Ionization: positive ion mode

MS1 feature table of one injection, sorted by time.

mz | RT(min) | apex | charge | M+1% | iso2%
445.313 | 17.16 | 3.8e1 | - | - | -
102.126 | 17.16 | 3.0e1 | - | - | -
508.487 | 17.17 | 3.7e1 | - | - | -
611.623 | 17.17 | 3.5e1 | - | - | -
357.268 | 17.17 | 5.3e1 | - | - | -
575.534 | 17.17 | 4.3e1 | - | - | -
570.468 | 17.17 | 4.1e1 | - | - | -
583.608 | 17.17 | 3.3e1 | - | - | -
746.764 | 17.17 | 2.5e1 | - | - | -
761.576 | 17.17 | 2.2e1 | - | - | -
746.578 | 17.17 | 1.8e1 | - | - | -
217.107 | 17.18 | 3.7e1 | - | - | -
654.599 | 17.18 | 3.5e1 | - | - | -
584.603 | 17.18 | 3.0e1 | - | - | -
691.686 | 17.18 | 2.8e1 | - | - | -
531.394 | 17.18 | 2.7e1 | - | - | -
732.729 | 17.18 | 2.6e1 | - | - | -
1370.980 | 17.18 | 2.4e1 | - | - | -
598.525 | 17.18 | 2.3e1 | - | - | -
359.230 | 17.18 | 1.2e1 | - | - | -
660.645 | 17.19 | 5.7e1 | - | - | -
753.497 | 17.19 | 5.6e1 | - | - | -
593.584 | 17.19 | 4.8e1 | - | - | -
844.642 | 17.19 | 4.4e1 | - | - | -
656.605 | 17.19 | 3.8e1 | - | - | -
441.306 | 17.19 | 3.7e1 | - | - | -
1347.902 | 17.19 | 3.6e1 | - | - | -
643.582 | 17.19 | 3.0e1 | - | - | -
733.537 | 17.19 | 2.8e1 | - | - | -
519.476 | 17.19 | 2.5e1 | - | - | -
493.443 | 17.19 | 1.6e1 | - | - | -
769.732 | 17.19 | 1.4e1 | - | - | -
681.501 | 17.20 | 5.7e1 | - | - | -
676.672 | 17.20 | 5.3e1 | - | - | -
633.619 | 17.20 | 4.4e1 | - | - | -
520.495 | 17.20 | 4.2e1 | - | - | -
146.981 | 17.20 | 4.1e1 | - | - | -
572.510 | 17.20 | 3.8e1 | - | - | -
597.617 | 17.20 | 3.7e1 | - | - | -
626.558 | 17.20 | 3.4e1 | - | - | -
741.723 | 17.20 | 1.8e1 | - | - | -
703.401 | 17.20 | 1.7e1 | - | - | -
848.675 | 17.20 | 1.1e1 | - | - | -
575.522 | 17.21 | 4.0e1 | - | - | -
355.285 | 17.21 | 2.8e1 | - | - | -
666.684 | 17.22 | 5.0e1 | - | - | -
563.529 | 17.22 | 5.0e1 | - | - | -
401.291 | 17.22 | 4.9e1 | - | - | -
617.576 | 17.22 | 4.6e1 | - | - | -
657.603 | 17.22 | 3.2e1 | - | - | -
663.664 | 17.22 | 3.1e1 | - | - | -
668.703 | 17.22 | 2.3e1 | - | - | -
452.399 | 17.22 | 2.0e1 | - | - | -
595.595 | 17.23 | 5.5e1 | - | - | -
445.321 | 17.23 | 3.6e1 | - | - | -
313.236 | 17.23 | 3.5e1 | - | - | -
528.540 | 17.23 | 2.7e1 | - | - | -
149.024 | 17.23 | 1.4e1 | - | - | -
514.425 | 17.23 | 1.3e1 | - | - | -
577.542 | 17.23 | 5.3e1 | - | - | -
633.603 | 17.23 | 5.1e1 | - | - | -
419.320 | 17.23 | 4.6e1 | - | - | -
629.583 | 17.23 | 4.6e1 | - | - | -
587.523 | 17.23 | 4.2e1 | - | - | -
521.480 | 17.23 | 3.3e1 | - | - | -
547.503 | 17.23 | 3.2e1 | - | - | -
585.499 | 17.23 | 3.1e1 | - | - | -
699.650 | 17.23 | 3.1e1 | - | - | -
747.746 | 17.23 | 1.5e1 | - | - | -
461.386 | 17.23 | 1.2e1 | - | - | -
536.521 | 17.24 | 5.7e1 | - | - | -
623.628 | 17.24 | 4.6e1 | - | - | -
525.509 | 17.24 | 3.7e1 | - | - | -
583.466 | 17.24 | 1.5e1 | - | - | -
399.310 | 17.25 | 5.2e1 | - | - | -
559.499 | 17.25 | 3.1e1 | - | - | -
551.528 | 17.26 | 5.3e1 | - | - | -
529.456 | 17.26 | 2.6e1 | - | - | -
415.312 | 17.26 | 2.5e1 | - | - | -
706.516 | 17.26 | 1.7e1 | - | - | -
443.339 | 17.27 | 5.1e1 | - | - | -
522.494 | 17.27 | 4.5e1 | - | - | -
686.657 | 17.27 | 4.4e1 | - | - | -
621.415 | 17.27 | 2.6e1 | - | - | -
742.719 | 17.27 | 2.0e1 | - | - | -
743.489 | 17.27 | 1.6e1 | - | - | -
470.462 | 17.27 | 1.3e1 | - | - | -
775.567 | 17.27 | 1.2e1 | - | - | -
637.631 | 17.28 | 4.8e1 | - | - | -
102.128 | 17.28 | 3.3e1 | - | - | -
673.646 | 17.28 | 3.2e1 | - | - | -
625.531 | 17.28 | 3.1e1 | - | - | -
494.468 | 17.28 | 2.8e1 | - | - | -
563.523 | 17.28 | 5.4e1 | - | - | -
487.367 | 17.28 | 4.6e1 | - | - | -
146.985 | 17.28 | 4.3e1 | - | - | -
535.499 | 17.28 | 4.2e1 | - | - | -
543.453 | 17.28 | 2.6e1 | - | - | -
498.501 | 17.28 | 2.4e1 | - | - | -
734.732 | 17.28 | 2.3e1 | - | - | -
707.516 | 17.28 | 2.0e1 | - | - | -
658.623 | 17.29 | 5.3e1 | - | - | -
561.514 | 17.29 | 4.1e1 | - | - | -
703.581 | 17.29 | 2.5e1 | - | - | -
493.451 | 17.29 | 2.0e1 | - | - | -
304.979 | 17.29 | 1.2e1 | - | - | -
601.534 | 17.30 | 5.3e1 | - | - | -
401.296 | 17.30 | 4.5e1 | - | - | -
413.270 | 17.30 | 3.6e1 | 1 | 39 | -
626.560 | 17.30 | 3.5e1 | - | - | -
621.605 | 17.31 | 5.7e1 | - | - | -
565.549 | 17.31 | 5.0e1 | - | - | -
665.662 | 17.31 | 4.4e1 | - | - | -
587.534 | 17.31 | 4.3e1 | - | - | -
651.662 | 17.31 | 4.2e1 | - | - | -
705.545 | 17.31 | 3.5e1 | - | - | -
528.549 | 17.31 | 2.2e1 | - | - | -
518.467 | 17.31 | 2.0e1 | - | - | -
111.019 | 17.31 | 1.3e1 | - | - | -
688.660 | 17.32 | 5.5e1 | - | - | -
694.495 | 17.32 | 4.4e1 | - | - | -
399.315 | 17.32 | 4.3e1 | - | - | -
684.641 | 17.32 | 3.5e1 | - | - | -
691.676 | 17.32 | 2.9e1 | - | - | -
517.438 | 17.32 | 2.8e1 | - | - | -
527.429 | 17.32 | 2.7e1 | - | - | -
710.683 | 17.32 | 2.5e1 | - | - | -
492.467 | 17.32 | 2.2e1 | - | - | -
513.415 | 17.32 | 1.6e1 | - | - | -
533.359 | 17.32 | 1.5e1 | - | - | -
407.340 | 17.32 | 1.1e1 | - | - | -
614.555 | 17.33 | 4.9e1 | - | - | -
642.594 | 17.33 | 4.8e1 | - | - | -
401.289 | 17.33 | 4.7e1 | - | - | -
217.106 | 17.33 | 3.2e1 | - | - | -
544.472 | 17.33 | 2.7e1 | - | - | -
540.437 | 17.33 | 2.2e1 | - | - | -
505.451 | 17.33 | 2.0e1 | - | - | -
533.369 | 17.33 | 1.4e1 | - | - | -
534.502 | 17.34 | 5.2e1 | - | - | -
567.562 | 17.34 | 5.0e1 | - | - | -
692.696 | 17.34 | 4.9e1 | - | - | -
663.658 | 17.34 | 4.9e1 | - | - | -
523.503 | 17.34 | 3.6e1 | - | - | -
558.496 | 17.34 | 3.5e1 | - | - | -
659.622 | 17.34 | 3.2e1 | - | - | -
103.960 | 17.34 | 2.7e1 | - | - | -
526.533 | 17.34 | 5.6e1 | - | - | -
609.613 | 17.34 | 5.6e1 | - | - | -
615.547 | 17.34 | 4.4e1 | - | - | -
631.597 | 17.34 | 3.8e1 | - | - | -
603.560 | 17.35 | 5.7e1 | - | - | -
690.676 | 17.35 | 5.2e1 | - | - | -
586.530 | 17.35 | 3.9e1 | - | - | -
629.570 | 17.35 | 3.9e1 | - | - | -
542.564 | 17.35 | 2.6e1 | - | - | -
688.656 | 17.36 | 5.7e1 | - | - | -
553.552 | 17.36 | 5.0e1 | - | - | -
494.461 | 17.36 | 3.5e1 | - | - | -
385.294 | 17.36 | 3.4e1 | - | - | -
391.286 | 17.36 | 2.0e1 | - | - | -
647.607 | 17.37 | 5.5e1 | - | - | -
581.576 | 17.37 | 5.0e1 | - | - | -
560.513 | 17.37 | 4.6e1 | - | - | -
679.672 | 17.37 | 4.3e1 | - | - | -
313.237 | 17.37 | 3.4e1 | - | - | -
533.485 | 17.37 | 3.0e1 | - | - | -
102.093 | 17.37 | 2.4e1 | - | - | -
419.325 | 17.37 | 2.2e1 | - | - | -
327.247 | 17.37 | 2.1e1 | - | - | -
615.559 | 17.38 | 5.2e1 | - | - | -
672.640 | 17.38 | 4.7e1 | - | - | -
587.515 | 17.38 | 4.4e1 | - | - | -
655.561 | 17.38 | 2.4e1 | - | - | -
736.548 | 17.38 | 1.6e1 | - | - | -
574.530 | 17.39 | 5.2e1 | - | - | -
357.264 | 17.39 | 4.5e1 | - | - | -
539.527 | 17.39 | 4.1e1 | - | - | -
146.981 | 17.39 | 3.8e1 | - | - | -
217.111 | 17.39 | 3.2e1 | - | - | -
696.649 | 17.39 | 3.1e1 | - | - | -
697.630 | 17.39 | 2.9e1 | - | - | -
693.492 | 17.39 | 1.7e1 | - | - | -
532.475 | 17.39 | 4.4e1 | - | - | -
639.638 | 17.39 | 4.1e1 | - | - | -
684.642 | 17.39 | 4.0e1 | - | - | -
570.596 | 17.39 | 3.2e1 | - | - | -
511.492 | 17.39 | 3.0e1 | - | - | -
521.487 | 17.39 | 2.8e1 | - | - | -
730.724 | 17.39 | 2.8e1 | - | - | -
380.340 | 17.39 | 1.6e1 | - | - | -
124.085 | 17.39 | 1.4e1 | - | - | -
623.635 | 17.40 | 5.3e1 | - | - | -
484.393 | 17.40 | 1.8e1 | - | - | -
615.549 | 17.41 | 4.5e1 | - | - | -
677.674 | 17.41 | 4.4e1 | - | - | -
493.460 | 17.41 | 2.4e1 | - | - | -
734.743 | 17.41 | 2.2e1 | - | - | -
678.661 | 17.42 | 5.7e1 | - | - | -
600.545 | 17.42 | 4.5e1 | - | - | -
527.537 | 17.42 | 2.1e1 | - | - | -
761.596 | 17.42 | 1.7e1 | - | - | -
105.956 | 17.42 | 1.3e1 | - | - | -
658.619 | 17.43 | 5.7e1 | - | - | -
567.561 | 17.43 | 5.3e1 | - | - | -
637.644 | 17.43 | 4.5e1 | - | - | -
704.700 | 17.43 | 4.4e1 | - | - | -
532.490 | 17.43 | 4.2e1 | - | - | -
547.496 | 17.43 | 4.0e1 | - | - | -
728.698 | 17.43 | 3.4e1 | - | - | -
515.441 | 17.43 | 2.1e1 | - | - | -
705.526 | 17.43 | 1.5e1 | - | - | -
510.500 | 17.44 | 4.7e1 | 1 | 54 | -
507.469 | 17.44 | 3.1e1 | - | - | -
541.553 | 17.44 | 3.1e1 | - | - | -
559.501 | 17.44 | 3.0e1 | - | - | -
103.957 | 17.44 | 2.7e1 | - | - | -
765.529 | 17.44 | 2.7e1 | - | - | -
440.355 | 17.44 | 1.5e1 | - | - | -
426.407 | 17.44 | 1.4e1 | - | - | -
586.531 | 17.45 | 5.2e1 | - | - | -
587.525 | 17.45 | 4.5e1 | - | - | -
663.665 | 17.45 | 3.8e1 | - | - | -
747.575 | 17.45 | 2.9e1 | - | - | -
709.523 | 17.45 | 2.8e1 | - | - | -
733.556 | 17.45 | 2.7e1 | - | - | -
406.336 | 17.45 | 2.6e1 | - | - | -
528.563 | 17.45 | 2.3e1 | - | - | -
366.322 | 17.45 | 1.6e1 | - | - | -
527.440 | 17.45 | 1.6e1 | - | - | -
601.527 | 17.45 | 4.7e1 | - | - | -
692.701 | 17.45 | 4.7e1 | - | - | -
683.629 | 17.45 | 2.5e1 | - | - | -
498.505 | 17.45 | 2.4e1 | - | - | -
484.486 | 17.45 | 2.1e1 | - | - | -
491.427 | 17.45 | 1.6e1 | - | - | -
513.512 | 17.45 | 1.5e1 | - | - | -
635.621 | 17.46 | 5.7e1 | - | - | -
614.561 | 17.46 | 5.7e1 | - | - | -
553.543 | 17.46 | 5.6e1 | - | - | -
647.632 | 17.46 | 4.2e1 | - | - | -
399.311 | 17.46 | 3.0e1 | - | - | -
583.483 | 17.46 | 2.2e1 | - | - | -
341.270 | 17.46 | 1.4e1 | - | - | -
438.415 | 17.46 | 1.1e1 | - | - | -
569.592 | 17.47 | 2.1e1 | - | - | -
503.429 | 17.47 | 2.0e1 | - | - | -
480.463 | 17.47 | 2.0e1 | - | - | -
534.497 | 17.48 | 4.2e1 | - | - | -
613.553 | 17.48 | 4.2e1 | - | - | -
146.985 | 17.48 | 3.7e1 | - | - | -
612.549 | 17.48 | 3.7e1 | - | - | -
696.660 | 17.49 | 3.1e1 | - | - | -
505.455 | 17.49 | 2.6e1 | - | - | -
504.458 | 17.49 | 2.5e1 | - | - | -
514.542 | 17.49 | 2.0e1 | - | - | -
619.594 | 17.50 | 5.6e1 | - | - | -
533.490 | 17.50 | 2.9e1 | - | - | -
544.487 | 17.50 | 2.3e1 | - | - | -
631.587 | 17.50 | 4.9e1 | - | - | -
714.690 | 17.50 | 3.7e1 | - | - | -
542.558 | 17.50 | 3.4e1 | - | - | -
659.618 | 17.50 | 3.2e1 | - | - | -
677.479 | 17.50 | 2.2e1 | - | - | -
735.775 | 17.50 | 9.1e0 | - | - | -
678.689 | 17.51 | 5.3e1 | - | - | -
553.558 | 17.51 | 4.6e1 | - | - | -
666.697 | 17.51 | 4.4e1 | - | - | -
570.592 | 17.51 | 3.1e1 | - | - | -
627.677 | 17.51 | 1.4e1 | - | - | -
609.609 | 17.52 | 5.4e1 | - | - | -
548.511 | 17.52 | 5.3e1 | - | - | -
617.579 | 17.52 | 5.3e1 | - | - | -
551.532 | 17.52 | 4.6e1 | - | - | -
649.650 | 17.52 | 4.4e1 | - | - | -
535.498 | 17.52 | 3.6e1 | - | - | -
732.739 | 17.52 | 3.2e1 | 1 | 59 | -
597.617 | 17.52 | 3.2e1 | - | - | -
136.023 | 17.52 | 1.5e1 | - | - | -
477.412 | 17.52 | 1.4e1 | - | - | -
665.669 | 17.53 | 4.5e1 | - | - | -
572.510 | 17.53 | 4.2e1 | - | - | -
670.627 | 17.53 | 3.7e1 | - | - | -
547.500 | 17.53 | 3.7e1 | - | - | -
569.581 | 17.53 | 3.6e1 | - | - | -
496.489 | 17.53 | 3.1e1 | - | - | -
508.489 | 17.54 | 4.2e1 | - | - | -
585.523 | 17.54 | 3.6e1 | - | - | -
705.692 | 17.54 | 2.7e1 | - | - | -
747.559 | 17.54 | 2.5e1 | - | - | -
514.422 | 17.54 | 1.3e1 | - | - | -
658.628 | 17.55 | 5.7e1 | - | - | -
536.521 | 17.55 | 5.4e1 | - | - | -
684.642 | 17.55 | 3.3e1 | - | - | -
726.675 | 17.55 | 2.5e1 | - | - | -
518.471 | 17.55 | 2.3e1 | - | - | -
647.628 | 17.55 | 5.0e1 | - | - | -
628.573 | 17.55 | 4.9e1 | - | - | -
512.514 | 17.55 | 3.1e1 | - | - | -
540.545 | 17.56 | 5.7e1 | - | - | -
563.529 | 17.56 | 5.7e1 | - | - | -
750.537 | 17.56 | 5.1e1 | 1 | 69 | -
686.640 | 17.56 | 4.2e1 | - | - | -
546.491 | 17.56 | 3.5e1 | - | - | -
558.501 | 17.56 | 3.5e1 | - | - | -
533.483 | 17.56 | 3.2e1 | - | - | -
495.466 | 17.56 | 2.1e1 | - | - | -
736.678 | 17.56 | 1.9e1 | - | - | -
357.267 | 17.57 | 5.7e1 | - | - | -
642.601 | 17.57 | 5.4e1 | - | - | -
494.471 | 17.57 | 3.0e1 | - | - | -
327.255 | 17.57 | 1.6e1 | - | - | -
512.405 | 17.57 | 1.2e1 | - | - | -
531.467 | 17.58 | 3.4e1 | - | - | -
559.497 | 17.58 | 3.3e1 | - | - | -
625.651 | 17.58 | 3.3e1 | - | - | -
357.262 | 17.59 | 5.3e1 | - | - | -
675.648 | 17.59 | 3.8e1 | - | - | -
597.506 | 17.59 | 2.1e1 | - | - | -
304.974 | 17.59 | 1.9e1 | - | - | -
197.983 | 17.59 | 1.6e1 | - | - | -
445.316 | 17.60 | 3.8e1 | - | - | -
385.298 | 17.60 | 3.5e1 | - | - | -
521.494 | 17.60 | 2.1e1 | - | - | -
523.496 | 17.61 | 3.8e1 | - | - | -
365.887 | 17.61 | 1.2e1 | - | - | -
656.600 | 17.61 | 4.0e1 | - | - | -
599.534 | 17.61 | 3.5e1 | - | - | -
721.589 | 17.61 | 3.3e1 | - | - | -
689.677 | 17.61 | 3.1e1 | - | - | -
313.238 | 17.61 | 2.8e1 | - | - | -
469.935 | 17.61 | 2.1e1 | - | - | -
548.517 | 17.62 | 5.5e1 | - | - | -
679.674 | 17.62 | 4.1e1 | - | - | -
585.507 | 17.62 | 4.0e1 | - | - | -
561.517 | 17.62 | 3.9e1 | - | - | -
716.687 | 17.62 | 3.2e1 | - | - | -
685.451 | 17.62 | 2.9e1 | - | - | -
469.103 | 17.62 | 2.2e1 | - | - | -
327.245 | 17.62 | 2.2e1 | - | - | -
505.457 | 17.62 | 2.0e1 | - | - | -
764.525 | 17.63 | 2.9e1 | - | - | -
498.397 | 17.63 | 1.1e1 | - | - | -
750.526 | 17.64 | 5.2e1 | - | - | -
430.920 | 17.64 | 4.7e1 | - | - | -
663.655 | 17.64 | 4.1e1 | - | - | -
145.984 | 17.64 | 3.2e1 | - | - | -
744.691 | 17.64 | 2.4e1 | - | - | -
527.427 | 17.64 | 1.8e1 | - | - | -
562.525 | 17.65 | 5.2e1 | - | - | -
556.579 | 17.65 | 2.4e1 | - | - | -
484.483 | 17.65 | 1.8e1 | - | - | -
355.294 | 17.65 | 1.3e1 | - | - | -
670.615 | 17.66 | 4.7e1 | - | - | -
510.496 | 17.66 | 4.0e1 | - | - | -
469.923 | 17.66 | 2.3e1 | - | - | -
686.654 | 17.66 | 5.6e1 | - | - | -
651.645 | 17.66 | 5.2e1 | - | - | -
621.617 | 17.66 | 5.1e1 | - | - | -
658.633 | 17.66 | 4.7e1 | - | - | -
656.611 | 17.66 | 4.6e1 | - | - | -
129.990 | 17.66 | 3.0e1 | - | - | -
571.495 | 17.66 | 3.0e1 | - | - | -
526.534 | 17.67 | 5.1e1 | - | - | -
553.553 | 17.67 | 4.9e1 | - | - | -
524.518 | 17.67 | 4.9e1 | - | - | -
560.524 | 17.67 | 3.3e1 | - | - | -
555.576 | 17.67 | 2.5e1 | - | - | -
598.507 | 17.67 | 2.2e1 | - | - | -
406.332 | 17.67 | 2.2e1 | - | - | -
500.518 | 17.67 | 1.7e1 | - | - | -
619.600 | 17.68 | 5.0e1 | - | - | -
615.561 | 17.68 | 4.9e1 | - | - | -
600.548 | 17.68 | 4.5e1 | - | - | -
643.591 | 17.68 | 4.0e1 | - | - | -
532.479 | 17.68 | 3.9e1 | - | - | -
584.604 | 17.68 | 3.6e1 | - | - | -
583.602 | 17.68 | 3.3e1 | - | - | -
713.650 | 17.68 | 3.3e1 | - | - | -
570.589 | 17.68 | 3.3e1 | - | - | -
546.510 | 17.68 | 3.3e1 | - | - | -
542.571 | 17.68 | 2.6e1 | - | - | -
495.469 | 17.68 | 1.9e1 | - | - | -
527.444 | 17.68 | 1.8e1 | - | - | -
760.785 | 17.68 | 1.7e1 | - | - | -
614.563 | 17.69 | 4.9e1 | - | - | -
609.621 | 17.69 | 4.7e1 | - | - | -
506.460 | 17.69 | 3.0e1 | - | - | -
732.709 | 17.69 | 2.9e1 | - | - | -
498.908 | 17.69 | 1.6e1 | - | - | -
129.987 | 17.70 | 3.4e1 | - | - | -
558.495 | 17.70 | 2.7e1 | - | - | -
673.625 | 17.70 | 2.6e1 | - | - | -
768.718 | 17.70 | 2.5e1 | - | - | -
530.465 | 17.70 | 1.9e1 | - | - | -
563.526 | 17.71 | 4.8e1 | - | - | -
627.551 | 17.71 | 3.9e1 | - | - | -
512.504 | 17.71 | 3.7e1 | - | - | -
729.658 | 17.71 | 2.2e1 | - | - | -
470.465 | 17.71 | 1.7e1 | - | - | -
